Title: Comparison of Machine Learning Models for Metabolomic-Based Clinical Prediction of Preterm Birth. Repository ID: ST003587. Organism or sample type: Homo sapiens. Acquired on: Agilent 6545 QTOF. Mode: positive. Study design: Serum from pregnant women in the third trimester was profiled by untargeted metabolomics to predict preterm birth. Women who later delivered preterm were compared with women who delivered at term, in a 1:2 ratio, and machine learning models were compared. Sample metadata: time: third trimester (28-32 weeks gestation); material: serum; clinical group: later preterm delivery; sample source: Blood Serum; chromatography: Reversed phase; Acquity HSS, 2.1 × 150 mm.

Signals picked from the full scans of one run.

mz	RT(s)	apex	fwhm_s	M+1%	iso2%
516.826	297	9.3e2	13	-	-
809.472	297	8.7e2	14	-	-
486.189	297	7.9e2	4	55	-
652.407	297	7.2e2	4	-	-
865.506	297	6.6e2	13	50	-
387.161	297	1.7e3	4	16	-
594.844	297	1.0e3	15	47	-
345.187	297	7.3e2	8	-	-
178.086	297	7.3e2	3	-	-
169.086	297	6.4e2	5	-	-
583.350	297	6.1e2	13	-	-
248.163	298	2.4e3	3	19	-
109.064	298	6.8e2	5	-	-
191.067	298	4.1e3	4	10	-
639.386	298	6.6e2	16	-	-
140.094	298	1.1e3	3	-	-
191.115	298	7.1e2	3	-	-
279.180	299	1.4e3	3	-	-
523.270	299	1.1e3	4	-	-
649.876	299	1.3e3	15	-	-
742.301	299	9.8e2	3	-	-
705.912	299	1.1e3	15	62	-
213.145	299	1.1e3	3	-	-
165.088	299	6.9e2	7	-	-
814.480	300	7.9e2	15	51	-
650.381	300	1.2e3	16	-	-
211.130	300	1.1e3	4	-	-
382.187	300	6.4e2	3	-	-
636.371	300	7.4e2	24	-	-
179.064	301	2.8e3	3	14	-
231.122	301	1.7e3	4	-	-
760.945	301	1.5e3	14	107	-
281.098	301	1.5e3	9	-	-
196.094	301	8.9e2	4	-	-
747.439	301	6.4e2	19	-	-
627.893	301	6.3e2	16	-	-
207.098	301	1.6e3	6	-	-
583.331	301	1.1e3	4	32	-
347.166	301	9.3e2	4	-	-
164.557	301	9.2e2	3	-	-
204.104	301	7.6e2	5	-	-
705.412	301	1.7e3	17	-	-
816.980	301	1.5e3	13	-	-
175.073	301	7.2e2	4	-	-
433.203	302	1.2e3	3	-	-
691.412	302	8.0e2	20	-	-
701.391	302	2.8e3	3	31	-
872.515	302	1.6e3	13	-	-
351.199	302	1.2e3	3	33	-
221.078	302	8.4e2	4	-	-
372.224	302	6.7e2	3	-	-
359.712	302	1.2e3	3	37	-
279.119	303	1.0e3	4	-	-
219.109	303	7.5e2	2	-	-
823.987	303	6.7e2	16	82	-
429.169	303	6.1e2	4	-	-
816.480	303	1.8e3	14	49	-
872.013	303	1.4e3	13	-	-
111.080	303	1.4e3	4	-	-
226.158	303	1.1e3	5	26	-
286.179	303	8.5e2	4	-	-
239.089	303	2.5e3	7	12	-
235.093	303	2.0e3	3	-	-
181.083	303	1.7e3	3	-	-
153.090	303	7.1e2	14	-	-
257.099	303	6.5e2	5	-	-
255.120	304	2.7e3	4	-	-
249.157	304	1.1e3	4	-	-
114.091	304	1.1e3	4	-	-
823.485	304	7.1e2	15	77	-
274.200	304	6.3e2	3	-	-
361.182	304	2.0e3	8	-	-
927.548	304	1.5e3	15	74	-
802.479	304	6.2e2	20	-	-
479.244	305	1.7e3	5	-	-
873.016	305	8.9e2	10	-	-
925.547	305	6.5e2	16	-	-
199.094	305	4.4e3	3	-	-
221.114	305	1.3e3	9	-	-
386.273	305	7.8e2	5	-	-
244.107	305	6.6e2	3	-	-
401.177	306	1.5e3	4	27	-
313.125	306	9.2e2	4	-	-
272.154	306	9.0e2	6	-	-
928.048	306	1.5e3	13	35	-
212.059	306	1.5e3	6	-	-
983.582	306	1.4e3	12	63	-
251.184	306	2.3e3	5	14	-
239.211	306	1.9e3	3	-	-
177.088	306	1.5e3	4	-	-
104.044	306	1.3e3	5	-	-
509.291	307	4.6e3	5	19	-
124.557	307	1.9e3	6	-	-
335.136	307	1.6e3	5	-	-
384.203	307	4.5e3	3	29	-
244.227	307	4.1e3	3	18	-
150.090	307	1.4e3	12	-	-
369.180	307	8.6e2	4	-	-
373.212	307	7.6e2	4	-	-
934.552	307	6.3e2	14	92	-
745.417	307	1.5e3	3	37	-
381.725	307	1.1e3	4	38	-
189.088	308	2.8e3	3	-	-
983.081	308	1.2e3	11	-	-
145.070	308	1.1e3	5	-	-
990.587	308	6.6e2	13	-	-
207.062	308	3.1e3	3	11	-
389.213	308	7.7e2	8	-	-
287.145	308	1.6e3	12	-	-
232.984	309	8.2e2	7	-	-
483.292	309	1.1e3	3	-	-
321.140	309	7.2e2	3	-	-
663.265	309	6.5e2	3	80	-
477.229	310	8.7e2	3	-	-
682.239	310	7.4e2	3	78	-
594.360	310	8.2e2	4	38	-
157.133	311	8.0e2	3	-	-
269.099	311	3.9e3	3	11	-
253.104	312	1.3e3	8	-	-
291.111	312	2.2e3	12	15	-
207.158	312	1.9e3	11	-	-
523.270	312	1.1e3	4	-	-
789.443	312	9.2e2	3	35	-
391.192	312	6.3e2	4	-	-
406.215	312	4.3e3	3	33	-
403.738	312	8.7e2	3	57	-
553.317	313	3.0e3	5	24	-
240.120	313	2.0e3	3	-	-
200.127	313	1.9e3	3	-	-
164.104	313	1.5e3	3	-	-
224.125	313	1.4e3	3	-	-
395.225	313	7.8e2	3	-	-
222.110	313	3.1e3	3	-	-
267.155	313	1.3e3	3	-	-
317.192	313	4.2e3	9	16	-
405.207	314	1.8e3	9	-	-
135.044	314	1.3e3	4	-	-
263.124	314	7.4e2	4	-	-
251.125	314	4.5e3	8	14	-
107.512	314	7.8e2	4	-	-
167.106	314	7.1e2	4	-	-
208.130	314	8.3e2	5	-	-
430.299	314	7.8e2	6	-	-
217.106	315	1.6e3	3	-	-
268.151	315	6.9e2	3	-	-
312.143	315	6.4e2	5	-	-
725.742	315	7.4e2	4	65	-
255.120	316	2.5e3	8	14	-
731.756	316	9.2e2	4	71	-
243.120	316	3.3e3	6	13	-
728.748	316	1.1e3	4	63	-
425.752	316	7.9e2	3	60	-
329.120	316	6.1e2	5	-	-
428.229	316	2.7e3	3	40	-
283.114	316	2.1e3	4	-	-
130.123	316	1.2e3	3	-	-
123.056	317	1.5e3	9	-	-
417.238	317	6.8e2	3	-	-
389.179	317	1.1e3	6	-	-
497.308	317	8.1e2	4	-	-
321.130	318	2.6e3	7	17	-
597.343	318	2.1e3	5	23	-
383.202	318	1.2e3	5	-	-
223.072	318	1.0e3	6	-	-
386.239	318	7.8e2	4	-	-
227.089	318	7.1e2	4	-	-
251.088	318	6.6e2	8	-	-
353.119	318	2.8e3	3	15	-
567.296	318	6.1e2	6	-	-
337.124	319	8.9e2	3	-	-
261.109	319	3.2e3	4	13	-
327.140	320	2.0e3	4	15	-
287.124	320	6.1e2	5	-	-
295.150	320	8.3e2	13	-	-
450.242	320	2.7e3	4	34	-
447.765	320	6.3e2	3	60	-
223.094	321	3.0e3	4	11	-
267.155	321	2.8e3	4	16	-
449.234	321	1.4e3	8	-	-
186.148	321	1.0e3	3	-	-
228.128	321	6.6e2	5	-	-
435.218	321	6.3e2	4	-	-
149.044	321	6.3e2	3	-	-
245.114	321	3.1e3	4	14	-
226.158	321	1.6e3	5	-	-
231.023	321	8.4e2	3	-	-
171.049	322	6.5e2	3	-	-
215.065	323	1.2e3	10	-	-
265.104	323	8.7e2	7	-	-
267.120	323	1.4e3	7	-	-
218.211	324	2.0e3	3	-	-
641.369	324	9.7e2	5	32	-
447.218	324	9.5e2	4	-	-
263.172	324	1.6e3	3	-	-
362.221	324	1.4e3	10	-	-
194.087	324	1.0e3	12	-	-
111.080	324	4.4e3	9	-	-
285.130	324	3.9e3	6	-	-
153.090	324	6.6e2	13	-	-
219.098	325	2.8e3	4	13	-
